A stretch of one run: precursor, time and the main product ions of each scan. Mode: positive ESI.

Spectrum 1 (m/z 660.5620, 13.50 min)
# mz	I(rel)
322.229	91
380.314	118
392.321	378
393.318	144
495.258	78
587.522	99
628.539	106
629.537	148
656.607	79
657.379	96
657.448	108
657.601	61
658.615	124
660.564	1000

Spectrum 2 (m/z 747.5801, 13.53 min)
# mz	I(rel)
134.094	62
146.118	108
146.140	84
191.108	96
209.120	67
497.400	58
523.326	62
633.438	137
635.454	246
636.448	69
709.380	164
744.733	58
745.555	474
747.574	1000

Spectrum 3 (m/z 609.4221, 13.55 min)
# mz	I(rel)
111.114	27
369.201	36
370.194	31
455.441	32
569.476	20
606.454	37
606.596	50
607.316	22
607.444	35
607.579	43
609.416	1000

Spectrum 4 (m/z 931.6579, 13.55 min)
# mz	I(rel)
221.082	203
259.098	177
287.088	249
305.101	93
323.113	442
324.119	119
412.234	90
759.495	110
871.613	164
872.632	118
928.692	118
929.591	86
929.695	141
931.647	1000

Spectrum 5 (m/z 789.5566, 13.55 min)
# mz	I(rel)
122.099	130
205.084	94
235.100	140
279.084	93
566.301	93
677.420	208
678.439	156
679.439	122
729.528	126
785.502	210
786.061	125
786.594	246
787.594	136
789.550	1000

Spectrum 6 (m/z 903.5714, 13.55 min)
# mz	I(rel)
547.232	158
575.263	145
591.262	179
592.265	124
607.254	453
608.258	255
609.273	309
625.262	265
626.261	154
661.302	172
884.538	169
901.548	373
901.662	206
903.559	1000

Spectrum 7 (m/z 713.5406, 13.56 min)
# mz	I(rel)
122.096	75
315.190	55
460.406	90
474.411	168
488.421	55
643.545	97
709.486	64
709.525	83
709.586	69
710.502	86
710.672	61
711.532	89
711.657	92
713.535	1000

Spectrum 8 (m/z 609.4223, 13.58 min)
# mz	I(rel)
107.092	97
147.121	78
468.140	97
569.489	82
606.441	98
606.627	64
607.481	128
607.594	99
609.418	1000

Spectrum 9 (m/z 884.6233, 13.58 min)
# mz	I(rel)
374.158	153
448.248	177
549.250	270
575.257	147
591.261	246
592.268	165
608.267	200
609.272	417
659.327	151
713.511	167
824.606	159
882.562	153
882.603	260
884.626	1000

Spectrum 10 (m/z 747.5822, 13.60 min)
# mz	I(rel)
146.118	56
150.126	40
297.300	44
523.319	76
633.451	42
635.449	223
636.456	150
637.453	54
709.381	97
711.391	39
744.899	39
745.506	116
745.563	101
747.577	1000

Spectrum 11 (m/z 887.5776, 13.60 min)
# mz	I(rel)
237.116	98
374.160	122
473.227	97
549.243	112
591.263	164
592.262	119
593.274	143
608.269	122
609.269	271
827.544	104
884.623	478
885.556	274
885.629	321
887.570	1000

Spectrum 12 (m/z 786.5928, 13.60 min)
# mz	I(rel)
207.102	266
235.095	378
261.076	260
279.088	821
280.091	214
297.095	205
617.400	468
677.427	442
678.424	180
729.526	513
730.529	285
783.506	328
784.507	267
786.585	1000

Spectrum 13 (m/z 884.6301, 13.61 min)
# mz	I(rel)
122.100	182
146.120	154
374.163	138
515.254	121
592.265	176
593.277	244
608.260	121
609.264	167
610.259	151
658.335	240
881.572	156
881.642	129
882.597	151
884.618	1000

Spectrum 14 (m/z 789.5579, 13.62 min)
# mz	I(rel)
207.101	91
235.096	76
251.093	72
279.087	341
280.086	71
297.097	200
617.403	155
618.405	75
677.424	141
729.531	165
730.528	92
786.587	93
787.585	96
789.548	1000

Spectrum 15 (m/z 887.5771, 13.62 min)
# mz	I(rel)
124.086	50
328.153	62
374.155	66
592.268	111
593.276	56
594.275	73
609.274	63
824.600	59
827.541	53
883.697	54
884.617	314
885.552	88
885.623	252
887.566	1000

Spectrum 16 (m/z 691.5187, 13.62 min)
# mz	I(rel)
149.139	65
389.801	66
465.247	72
467.267	75
577.371	70
578.382	64
579.384	120
580.390	77
593.587	66
688.523	95
688.576	119
688.676	72
689.498	322
691.511	1000

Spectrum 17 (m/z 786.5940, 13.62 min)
# mz	I(rel)
207.099	422
217.087	275
251.090	306
261.075	178
279.085	1000
280.086	261
297.098	336
617.402	773
618.405	193
673.458	288
677.418	411
729.528	763
730.530	295
786.587	929

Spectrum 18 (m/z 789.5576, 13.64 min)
# mz	I(rel)
207.101	59
233.080	56
235.096	78
261.076	58
279.086	365
280.089	66
297.097	98
617.401	142
677.422	83
729.527	173
730.529	123
786.582	96
787.585	63
789.547	1000

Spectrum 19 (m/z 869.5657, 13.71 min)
# mz	I(rel)
146.117	88
277.113	70
430.293	112
519.369	78
533.257	526
534.257	387
567.446	73
592.270	385
593.277	1000
594.284	369
595.286	73
867.568	158
867.643	71
869.559	688

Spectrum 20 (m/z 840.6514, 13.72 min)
# mz	I(rel)
189.094	249
205.085	161
233.085	144
235.093	208
261.076	371
279.087	1000
280.091	179
297.098	556
417.297	152
561.339	156
673.472	226
733.492	274
785.591	367
838.598	188

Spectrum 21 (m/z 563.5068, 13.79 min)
# mz	I(rel)
495.226	133
560.399	183
560.500	200
561.395	1000
561.494	397

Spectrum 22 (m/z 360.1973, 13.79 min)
# mz	I(rel)
98.060	84
139.918	72
140.106	1000
141.108	148
143.088	59
158.116	144
324.213	59

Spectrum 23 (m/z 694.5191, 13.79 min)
# mz	I(rel)
123.102	68
146.117	64
282.285	79
293.161	84
679.558	52
691.446	112
691.543	124
692.463	218
692.672	79
694.512	1000

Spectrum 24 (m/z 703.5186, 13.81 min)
# mz	I(rel)
146.121	55
165.136	51
281.249	50
461.257	67
479.264	165
480.266	70
591.387	390
592.383	95
593.397	48
700.574	67
700.619	42
700.681	55
701.468	96
703.511	1000

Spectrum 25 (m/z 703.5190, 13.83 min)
# mz	I(rel)
146.116	69
146.134	65
161.108	65
349.117	79
367.131	76
461.248	70
479.258	215
480.262	220
591.384	1000
592.390	342
593.395	123
635.935	60
701.324	67
701.547	130

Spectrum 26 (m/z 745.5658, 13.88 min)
# mz	I(rel)
118.129	63
146.121	91
521.325	69
522.305	46
633.429	59
635.451	75
641.339	63
709.383	47
742.617	67
742.707	43
743.366	61
743.581	66
743.689	47
745.562	1000

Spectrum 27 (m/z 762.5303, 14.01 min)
# mz	I(rel)
100.077	72
439.200	112
495.266	586
496.270	187
551.325	340
552.329	145
607.390	199
608.396	66
663.453	1000
664.458	354
665.466	108
759.577	205
760.582	146
762.519	82

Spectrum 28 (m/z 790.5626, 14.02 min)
# mz	I(rel)
122.095	77
124.085	200
125.091	34
128.107	1000
128.147	39
129.110	147
130.160	181
439.206	44
495.271	92
496.267	56
552.331	105
663.449	89
664.453	66
787.658	31

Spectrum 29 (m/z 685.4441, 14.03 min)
# mz	I(rel)
440.207	5
685.436	1000

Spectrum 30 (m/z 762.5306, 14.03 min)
# mz	I(rel)
439.202	135
495.267	585
496.268	230
551.329	357
552.327	189
607.387	184
608.394	96
647.447	142
663.454	1000
664.458	548
665.456	129
725.375	139
759.574	422
760.575	349

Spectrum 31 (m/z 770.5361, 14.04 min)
# mz	I(rel)
108.081	1000
109.076	234
110.080	35
326.220	47
495.259	116
551.323	40
663.448	53
664.455	49
725.370	40
726.380	93
727.375	47
728.375	60
767.680	34
770.536	39

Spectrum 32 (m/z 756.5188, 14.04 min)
# mz	I(rel)
94.066	1000
235.060	323
383.219	353
423.204	294
495.268	487
535.316	424
551.322	361
647.449	899
648.462	466
663.455	466
685.435	319
753.467	328
754.468	651
756.511	475

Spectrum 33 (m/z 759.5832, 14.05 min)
# mz	I(rel)
94.065	81
439.203	76
495.265	434
496.265	75
535.325	77
536.326	62
551.328	202
552.328	95
647.446	289
648.445	76
663.453	405
664.453	197
665.454	60
759.573	1000

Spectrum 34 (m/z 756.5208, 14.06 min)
# mz	I(rel)
94.064	510
181.044	127
383.209	158
495.261	129
517.309	129
535.324	239
551.330	137
647.444	1000
648.446	666
663.454	171
685.435	152
753.462	176
753.649	135
754.480	194

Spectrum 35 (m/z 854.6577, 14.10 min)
# mz	I(rel)
118.122	22
122.095	52
123.100	25
146.125	25
189.137	42
630.398	45
631.392	27
632.397	25
742.520	116
743.525	62
744.524	33
851.558	26
852.591	29
854.647	1000

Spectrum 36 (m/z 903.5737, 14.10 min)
# mz	I(rel)
245.096	224
564.231	201
579.239	124
589.249	228
591.259	169
592.252	152
607.251	506
608.258	234
609.262	246
624.255	162
625.267	204
899.725	173
901.552	149
903.568	1000

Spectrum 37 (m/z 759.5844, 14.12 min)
# mz	I(rel)
405.189	10
423.198	20
517.313	9
535.324	87
536.328	33
537.331	11
647.450	256
648.453	99
649.459	20
759.575	1000

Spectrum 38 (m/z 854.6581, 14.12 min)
# mz	I(rel)
118.121	52
122.093	102
188.106	33
293.106	26
497.321	43
630.391	63
632.390	26
742.520	110
743.523	67
851.606	67
851.708	37
852.635	30
852.705	24
854.646	1000

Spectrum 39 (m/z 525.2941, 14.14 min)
# mz	I(rel)
47.003	74
268.261	113
438.259	75
522.590	84
523.267	366
523.448	60
525.288	1000

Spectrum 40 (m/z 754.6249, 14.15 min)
# mz	I(rel)
146.116	56
181.048	122
253.070	239
254.074	60
271.082	99
383.201	103
423.197	109
495.335	131
496.330	77
517.308	65
535.323	278
536.328	61
647.447	1000
648.449	67

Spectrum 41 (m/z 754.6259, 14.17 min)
# mz	I(rel)
94.067	175
181.048	230
207.066	195
235.061	167
253.070	280
271.081	184
383.213	194
495.331	175
517.314	128
535.322	550
607.453	123
647.446	1000
647.542	120
737.626	130

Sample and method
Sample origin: Cyanobacteria
Acquired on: maXis
Preparation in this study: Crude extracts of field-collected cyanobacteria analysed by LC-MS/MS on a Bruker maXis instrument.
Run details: material: field-collected marine cyanobacteria crude extract; method: maXis LC-MS/MS
Data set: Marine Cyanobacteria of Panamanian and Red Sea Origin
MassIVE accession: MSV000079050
